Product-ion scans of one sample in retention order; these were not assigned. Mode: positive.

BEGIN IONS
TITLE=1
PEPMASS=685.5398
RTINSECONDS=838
616.5658 100
685.5390 87
150.1284 81
617.5575 74
618.5082 31
135.0028 19
617.5072 19
683.6210 19
683.5374 19
683.4384 18
618.5670 17
312.2942 15
308.2313 14
682.1278 13
335.1683 13
452.9909 13
218.9089 13
651.6276 13
END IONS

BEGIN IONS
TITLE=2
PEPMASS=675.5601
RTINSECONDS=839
675.5609 100
150.1270 90
673.6348 41
673.5473 40
135.1047 28
633.4808 27
134.9999 26
394.2946 23
617.5750 22
672.6460 21
472.9015 21
366.2682 19
607.9286 19
292.1949 18
508.4991 18
616.5575 18
672.6097 18
260.1471 18
END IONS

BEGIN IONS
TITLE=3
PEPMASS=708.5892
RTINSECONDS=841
150.1280 100
708.5859 75
706.5709 31
151.1306 29
706.6664 23
705.5026 21
706.5366 19
705.5533 19
563.5400 15
704.6924 14
110.0998 13
544.4457 13
476.4227 13
243.1676 13
463.4586 13
655.6378 13
648.4166 12
135.1094 12
END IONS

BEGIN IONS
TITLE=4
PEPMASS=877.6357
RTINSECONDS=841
877.6406 100
150.1278 43
807.6108 21
875.6620 17
875.7142 17
810.5387 16
874.6785 16
556.5112 15
875.5950 14
337.2633 13
874.5903 13
218.1155 12
875.4772 11
285.1754 11
346.1846 10
135.0043 10
137.1178 10
727.5354 10
END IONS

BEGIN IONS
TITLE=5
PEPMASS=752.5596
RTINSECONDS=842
150.1282 100
752.5556 46
749.5804 43
617.5662 30
616.5673 18
748.6458 18
173.0808 17
750.5357 15
709.3859 13
391.3049 13
487.4237 13
126.0594 12
108.0835 12
750.5936 12
226.9437 11
220.0827 11
265.1985 11
457.2586 10
END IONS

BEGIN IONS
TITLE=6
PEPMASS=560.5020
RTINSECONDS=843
560.5076 100
150.1258 26
557.4854 22
558.5020 20
517.4445 13
379.2694 12
493.4351 10
518.4456 10
214.0688 9
319.2614 9
287.9649 8
184.8893 8
558.3631 8
265.9704 8
284.3022 8
316.9932 8
156.9954 8
173.1297 8
END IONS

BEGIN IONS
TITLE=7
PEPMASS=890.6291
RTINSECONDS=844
822.6414 100
823.6507 64
150.1278 42
158.9631 27
824.6384 26
226.9559 20
466.5351 20
887.5635 19
888.5724 19
844.6192 19
886.7726 18
887.6932 17
346.9660 17
890.6390 16
262.1411 16
223.1815 15
870.4938 15
217.1047 15
END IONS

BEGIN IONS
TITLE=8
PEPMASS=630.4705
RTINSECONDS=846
150.1283 100
630.4702 68
563.4678 27
136.1119 16
628.5849 13
283.1657 11
628.4519 10
627.5443 10
586.4899 10
587.5007 9
627.4316 8
585.4254 8
627.4767 8
341.2132 8
378.1840 7
628.5767 7
443.4564 7
284.1646 7
END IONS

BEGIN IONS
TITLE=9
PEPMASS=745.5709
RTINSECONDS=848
745.5746 100
150.1274 88
743.6502 40
743.5303 26
136.1122 17
625.5548 17
173.0773 12
270.9856 12
706.4190 11
400.2286 11
743.0230 10
741.6220 9
613.4569 9
742.7010 9
323.1348 9
619.4110 9
707.4332 9
249.1657 9
END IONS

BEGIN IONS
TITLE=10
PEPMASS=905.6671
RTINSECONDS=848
905.6650 100
217.1058 17
903.7089 16
226.9529 14
901.7884 13
901.6696 11
902.7182 11
483.3238 11
698.3579 11
333.1895 10
770.8553 10
150.1293 10
255.2148 10
333.2367 10
652.6032 10
822.6736 10
903.5076 9
143.1605 9
END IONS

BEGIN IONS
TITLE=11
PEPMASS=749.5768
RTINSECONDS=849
150.1273 100
749.5812 83
747.5735 49
616.5672 42
746.6061 33
173.0749 31
172.1162 29
745.5825 26
706.4017 25
709.3896 23
151.1281 22
430.9142 21
450.2381 19
746.5439 19
311.2878 18
195.1041 17
747.2060 17
454.3690 17
END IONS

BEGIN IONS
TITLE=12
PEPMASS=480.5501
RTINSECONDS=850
480.5491 100
310.3110 31
478.4168 21
242.2931 15
441.3063 15
287.1616 13
298.2612 13
240.2299 13
329.2126 13
256.3000 12
345.9253 11
252.2349 11
313.2271 11
451.2140 11
478.5037 11
150.1297 10
155.1802 10
188.1017 10
END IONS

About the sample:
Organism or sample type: Streptococcus gordonii
MS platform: maXis
Material: biofilm extract
Data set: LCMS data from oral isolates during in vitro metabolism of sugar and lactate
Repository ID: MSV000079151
